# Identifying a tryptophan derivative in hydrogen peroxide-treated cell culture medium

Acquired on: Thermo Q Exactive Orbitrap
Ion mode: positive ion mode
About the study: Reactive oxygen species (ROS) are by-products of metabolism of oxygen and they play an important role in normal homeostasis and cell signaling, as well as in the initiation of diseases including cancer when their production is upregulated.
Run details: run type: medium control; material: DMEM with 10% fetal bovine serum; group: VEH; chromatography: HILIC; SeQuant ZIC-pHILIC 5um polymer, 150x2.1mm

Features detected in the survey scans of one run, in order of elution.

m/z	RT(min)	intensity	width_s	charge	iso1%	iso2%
475.8723	24.73	1.8e5	30	-	-	-
917.7643	24.73	1.7e5	20	-	-	-
393.8628	24.73	1.7e5	30	-	-	-
625.8010	24.73	1.6e5	16	-	-	-
812.3031	24.73	1.6e5	20	-	-	-
644.3388	24.73	1.5e5	22	2	63	-
455.8631	24.73	1.5e5	23	-	-	-
770.8116	24.73	1.3e5	23	-	-	-
958.2848	24.73	1.3e5	16	-	-	-
832.8119	24.73	1.2e5	18	-	-	-
781.3022	24.73	1.1e5	20	2	64	-
709.7821	24.73	1.1e5	18	-	-	-
444.8724	24.73	1.1e5	26	-	-	-
678.7835	24.73	1.0e5	16	-	-	-
461.6149	24.73	7.7e4	27	-	-	-
793.7645	24.73	7.7e4	21	-	-	-
820.8193	24.73	5.4e4	20	-	-	-
877.7483	24.73	4.8e4	10	-	-	-
78.2665	24.73	4.7e4	28	-	-	-
549.0969	24.73	4.7e4	18	-	-	-
157.0830	24.73	4.6e4	14	-	-	-
186.9362	24.73	4.4e4	28	-	-	-
677.3119	24.73	4.2e4	19	-	-	-
81.3416	24.73	4.2e4	27	-	-	-
843.3023	24.76	2.5e5	22	2	69	-
645.8097	24.76	2.2e5	18	-	-	-
190.9533	24.76	2.1e5	33	-	-	-
728.3207	24.76	2.1e5	20	2	72	-
497.8541	24.76	2.1e5	24	-	-	-
686.3297	24.76	2.0e5	24	-	-	-
854.2935	24.76	1.5e5	20	1	36	-
443.9030	24.76	1.5e5	24	-	-	-
413.8590	24.76	1.5e5	25	-	-	-
932.7012	24.76	1.3e5	18	-	-	-
509.8488	24.76	1.2e5	24	-	-	-
477.8453	24.76	1.2e5	21	-	-	-
950.7365	24.76	1.1e5	22	-	-	-
855.7645	24.76	1.0e5	16	-	-	-
340.9934	24.76	9.2e4	30	-	-	-
699.7944	24.76	9.2e4	18	1	40	-
910.7189	24.76	7.7e4	21	-	-	-
358.8790	24.76	7.5e4	41	-	-	-
374.8564	24.76	7.4e4	40	-	-	-
488.8416	24.76	7.1e4	28	-	-	-
970.7454	24.76	6.7e4	23	-	-	-
526.6618	24.76	6.1e4	28	-	-	-
659.7759	24.76	5.0e4	24	-	-	-
128.9852	24.76	4.9e4	22	-	-	-
548.6317	24.76	4.8e4	23	-	-	-
476.3743	24.76	4.1e4	30	-	-	-
274.8283	24.80	1.9e5	24	-	-	-
413.8721	24.80	1.3e5	27	-	-	-
677.8128	24.80	9.5e4	24	1	45	-
540.3471	24.80	6.5e4	16	-	-	-
378.8780	24.80	6.2e4	42	-	-	-
538.3739	24.80	5.1e4	26	-	-	-
88.3562	24.80	3.4e4	18	-	-	-
125.0823	24.82	6.1e4	22	-	-	-
276.9393	24.82	5.5e4	30	-	-	-
252.0245	24.82	5.5e4	40	-	-	-
308.8848	24.86	8.7e4	18	-	-	-
128.9731	24.86	6.3e4	15	-	-	-
128.9712	24.86	6.2e4	27	-	-	-
253.9229	24.86	3.8e4	12	-	-	-
142.9664	24.86	3.6e4	13	-	-	-
168.9848	24.88	3.5e5	7	-	-	-
235.0795	24.88	6.5e4	32	-	-	-
226.9037	24.88	4.5e4	16	-	-	-
248.9303	24.88	3.5e4	6	-	-	-
212.0321	24.90	2.5e5	41	-	-	-
128.5485	24.90	5.8e4	6	-	-	-
286.9272	24.90	5.6e4	16	-	-	-
270.8839	24.90	5.5e4	20	-	-	-
310.8762	24.90	4.4e4	11	-	-	-
166.9744	24.92	9.2e4	48	-	-	-
312.9065	24.92	6.6e4	42	-	-	-
252.9149	24.92	5.7e4	11	-	-	-
258.9356	24.92	3.9e4	14	-	-	-
186.9115	24.92	3.9e4	9	-	-	-
250.9323	24.94	3.8e4	20	-	-	-
290.8832	24.94	3.4e4	11	-	-	-
268.8923	24.96	2.0e5	45	-	-	-
256.0581	24.96	1.4e5	24	-	-	-
168.8257	24.96	3.2e4	9	-	-	-
582.2715	24.98	2.7e5	56	-	-	-
128.8732	24.98	1.7e5	11	-	-	-
180.9634	24.98	1.3e5	20	-	-	-
164.9200	24.98	8.8e4	19	-	-	-
206.9426	24.98	8.7e4	22	-	-	-
136.9495	24.98	7.2e4	15	-	-	-
152.9481	24.98	4.1e4	10	-	-	-
352.8746	24.98	3.4e4	7	-	-	-
236.0721	24.98	3.3e4	25	-	-	-
228.9504	24.98	3.3e4	18	-	-	-
103.9556	24.98	3.0e4	41	-	-	-
418.8465	24.98	2.7e4	11	-	-	-
202.9209	25.00	2.9e5	27	-	-	-
186.9435	25.00	1.6e5	25	-	-	-
226.9358	25.00	8.5e4	19	-	-	-
112.9800	25.00	7.3e4	18	-	-	-
601.2862	25.00	6.8e4	28	-	-	-
204.9124	25.00	6.7e4	34	-	-	-
175.1185	25.00	6.3e4	38	-	-	-
142.9384	25.00	5.3e4	29	-	-	-
164.9296	25.00	4.1e4	15	-	-	-
347.6707	25.00	3.3e4	18	-	-	-
152.9718	25.00	2.9e4	9	-	-	-
338.6656	25.00	2.8e4	14	-	-	-
192.9642	25.00	2.6e4	11	-	-	-
140.9713	25.03	2.3e5	19	-	-	-
120.9724	25.03	1.1e5	19	-	-	-
203.9550	25.03	7.6e4	27	-	-	-
142.9478	25.03	3.4e4	18	-	-	-
162.9287	25.05	1.6e5	28	-	-	-
124.0411	25.11	3.4e4	14	-	-	-
142.0055	25.11	3.0e4	24	-	-	-
137.9837	25.13	1.4e5	21	-	-	-
96.9578	25.13	1.0e5	25	-	-	-
122.0065	25.13	9.2e4	24	1	11	-
139.0500	25.18	5.2e4	22	-	-	-
128.9275	25.22	4.6e4	10	-	-	-
406.1883	25.25	7.6e4	19	2	30	-
139.0500	25.25	5.4e4	5	-	-	-
212.0382	25.27	4.5e4	44	-	-	-
356.8549	25.31	3.9e4	11	-	-	-
86.9092	25.31	3.0e4	17	-	-	-
448.2167	25.31	2.7e4	29	-	-	-
174.0006	25.31	2.7e4	25	-	-	-
84.9118	25.34	8.2e4	17	-	-	-
198.0004	25.34	4.9e4	24	-	-	-
334.8730	25.34	4.0e4	11	-	-	-
116.0021	25.34	3.9e4	31	-	-	-
184.9196	25.36	2.2e5	10	-	-	-
250.8910	25.36	1.9e5	8	-	-	-
290.8833	25.36	7.0e4	11	-	-	-
362.1797	25.36	5.9e4	39	-	-	-
312.8911	25.36	5.3e4	10	-	-	-
124.0412	25.36	4.1e4	35	-	-	-
212.0398	25.36	4.0e4	12	-	-	-
166.0458	25.36	3.3e4	49	-	-	-
284.8665	25.36	3.0e4	10	-	-	-
396.8735	25.36	2.9e4	11	-	-	-
141.0508	25.38	1.8e5	25	1	8	11
306.8572	25.38	5.1e4	8	-	-	-
218.8949	25.38	5.1e4	11	-	-	-
202.9175	25.38	3.0e4	10	-	-	-
350.8470	25.41	2.9e4	10	-	-	-
266.8648	25.43	1.5e5	10	-	-	-
328.8650	25.43	4.0e4	12	-	-	-
200.8934	25.45	2.3e5	13	-	-	-
234.8687	25.45	4.5e4	16	-	-	-
212.1496	25.45	4.3e4	10	-	-	-
322.8311	25.45	4.2e4	9	-	-	-
366.8209	25.45	3.0e4	9	-	-	-
282.8386	25.48	1.7e5	13	-	-	-
344.8389	25.48	5.2e4	16	-	-	-
382.7946	25.48	3.8e4	14	-	-	-
284.8368	25.48	3.0e4	13	-	-	-
156.9451	25.48	2.6e4	21	-	-	-
94.9129	25.50	7.3e4	11	-	-	-
338.8048	25.50	4.0e4	13	-	-	-
444.7950	25.50	3.8e4	10	-	-	-
606.7520	25.53	2.6e4	17	-	-	-
94.9464	25.58	1.3e5	9	-	-	-
176.8315	25.60	1.2e5	6	-	-	-
80.9543	25.60	9.5e4	38	-	-	-
122.9456	25.60	4.2e4	41	-	-	-
94.9131	25.62	2.2e5	19	-	-	-
160.8645	25.65	5.3e4	11	-	-	-
218.8652	25.67	9.3e4	27	-	-	-
94.9801	25.67	6.3e4	8	-	-	-
94.8794	25.67	5.5e4	11	-	-	-
177.0026	25.67	5.3e4	8	-	-	-
176.7463	25.67	4.4e4	12	-	-	-
94.9136	25.70	2.1e5	10	-	-	-
79.9902	25.70	1.4e5	24	-	-	-
354.7786	25.70	7.9e4	24	-	-	-
198.8980	25.70	4.0e4	21	-	-	-
178.8304	25.70	3.7e4	21	-	-	-
96.9111	25.70	2.7e4	23	-	-	-
460.7688	25.72	9.1e4	30	-	-	-
178.9159	25.72	4.9e4	12	-	-	-
332.7878	25.72	4.3e4	31	-	-	-
180.8710	25.74	3.2e5	17	-	-	-
243.9798	25.74	3.0e5	32	1	5	-
234.8390	25.74	2.3e5	16	-	-	-
260.8567	25.74	2.3e5	24	-	-	-
438.7869	25.74	2.1e5	16	1	5	31
360.8125	25.74	1.7e5	25	-	-	-
198.9222	25.74	1.4e5	34	-	-	-
414.7423	25.74	1.3e5	16	-	-	-
172.9190	25.74	1.2e5	27	-	-	-
340.8289	25.74	1.2e5	16	-	-	-
538.7433	25.74	1.2e5	16	-	-	-
238.8747	25.74	1.2e5	17	-	-	-
370.7526	25.74	1.1e5	20	-	-	-
300.8106	25.74	1.0e5	28	-	-	-
478.7407	25.74	9.2e4	15	-	-	-
140.9173	25.74	7.7e4	21	-	-	-
322.8569	25.74	7.2e4	24	-	-	-
152.9198	25.74	7.1e4	30	-	-	-
398.7685	25.74	6.7e4	25	-	-	-
622.7256	25.74	6.4e4	32	-	-	-
153.9574	25.74	6.2e4	41	-	-	-
640.6974	25.74	6.1e4	20	-	-	-
576.6992	25.74	6.0e4	20	-	-	-
676.6551	25.74	5.6e4	19	1	28	75
416.7403	25.74	5.5e4	15	-	-	-
372.7507	25.74	5.5e4	15	-	-	-
262.8547	25.74	5.2e4	20	-	-	-
422.8128	25.74	5.2e4	19	-	-	-
522.7694	25.74	5.1e4	28	-	-	-
540.7411	25.74	5.1e4	15	-	-	-
362.8106	25.74	4.6e4	23	-	-	-
738.6551	25.74	4.5e4	20	-	-	-
560.7253	25.74	3.8e4	32	-	-	-
280.8268	25.74	3.6e4	17	-	-	-
216.9084	25.74	3.5e4	23	-	-	-
380.7828	25.74	3.5e4	15	-	-	-
336.8095	25.74	3.3e4	23	-	-	-
578.6973	25.74	3.1e4	20	-	-	-
514.6989	25.74	3.0e4	16	-	-	-
277.0939	25.74	2.9e4	42	-	-	-
838.6112	25.74	2.9e4	20	-	-	-
624.7238	25.74	2.9e4	35	-	-	-
452.6983	25.74	2.7e4	20	-	-	-
232.0396	25.74	2.7e4	34	-	-	-
740.6536	25.74	2.7e4	20	-	-	-
476.7429	25.76	2.1e5	17	-	-	-
638.6996	25.76	1.3e5	17	-	-	-
250.8424	25.76	1.2e5	25	-	-	-
234.8650	25.76	7.9e4	21	-	-	-
178.8288	25.76	5.2e4	12	-	-	-
160.8632	25.76	5.1e4	6	-	-	-
318.7826	25.76	3.7e4	15	-	-	-
776.6106	25.76	2.9e4	16	-	-	-
760.6370	25.76	2.7e4	32	-	-	-
212.8415	25.78	4.8e4	32	-	-	-
236.8629	25.78	2.8e4	14	-	-	-
194.8764	25.80	2.1e5	30	1	6	-
254.8641	25.80	7.4e4	23	-	-	-
98.9262	25.80	7.2e4	20	-	-	-
174.8862	25.80	3.8e4	38	-	-	-
96.9455	25.80	3.8e4	21	-	-	-
245.9781	25.80	3.6e4	31	-	-	-
462.7668	25.80	3.0e4	30	-	-	-
288.0058	25.82	8.6e4	32	-	-	-
160.9374	25.82	5.0e4	19	-	-	-
660.6817	25.82	3.9e4	31	-	-	-
228.1952	25.82	3.1e4	215	-	-	-
178.9165	25.89	2.8e4	8	-	-	-
176.9179	25.91	1.2e5	7	-	-	-
112.9315	25.91	5.6e4	41	-	-	-
137.9801	25.91	4.5e4	48	-	-	-
124.0411	26.04	4.6e4	19	-	-	-
316.8146	26.16	2.8e4	18	-	-	-
234.8689	26.18	6.2e4	19	-	-	-
218.8914	26.18	3.9e4	18	-	-	-
212.0397	26.20	5.1e4	45	-	-	-
196.8679	26.20	3.5e4	17	-	-	-
266.8649	26.23	6.3e4	18	-	-	-
233.9141	26.23	6.2e4	264	-	-	-
178.9027	26.25	7.1e4	24	-	-	-
146.9254	26.25	3.8e4	24	-	-	-
180.8941	26.32	3.6e4	29	-	-	-
218.8950	26.34	7.9e4	25	-	-	-
184.9197	26.34	7.0e4	26	-	-	-
209.0682	26.34	5.3e4	80	-	-	-
202.9176	26.34	4.6e4	25	1	13	-
250.8910	26.34	4.5e4	25	-	-	-
284.8665	26.34	2.6e4	28	-	-	-
124.0412	26.43	7.1e4	28	-	-	-
175.1187	26.53	4.8e4	165	-	-	-
124.0413	26.57	6.6e4	12	-	-	-
234.9172	26.57	6.3e4	53	-	-	-
185.1268	26.57	3.0e4	101	-	-	-
168.9458	26.80	7.1e4	115	-	-	-
124.0413	26.80	7.0e4	14	-	-	-
235.9123	27.24	5.7e4	262	-	-	-
359.2393	27.24	2.7e4	170	-	-	-
124.0412	27.26	8.1e4	30	-	-	-
139.0501	27.29	6.4e4	173	-	-	-
124.0413	27.52	7.5e4	14	-	-	-
212.0391	27.52	7.1e4	19	-	-	-
212.1496	27.59	6.1e4	7	-	-	-
212.0378	27.73	6.4e4	8	-	-	-
212.0395	28.28	5.8e4	11	-	-	-
124.0412	28.44	7.7e4	59	-	-	-
212.1513	28.44	6.5e4	51	-	-	-
124.0413	28.69	7.3e4	15	-	-	-
124.0411	28.86	8.1e4	6	-	-	-
124.0413	29.34	8.4e4	40	-	-	-
212.1516	29.41	6.5e4	21	-	-	-
212.0398	29.64	6.5e4	11	-	-	-
124.0413	29.85	8.1e4	26	-	-	-
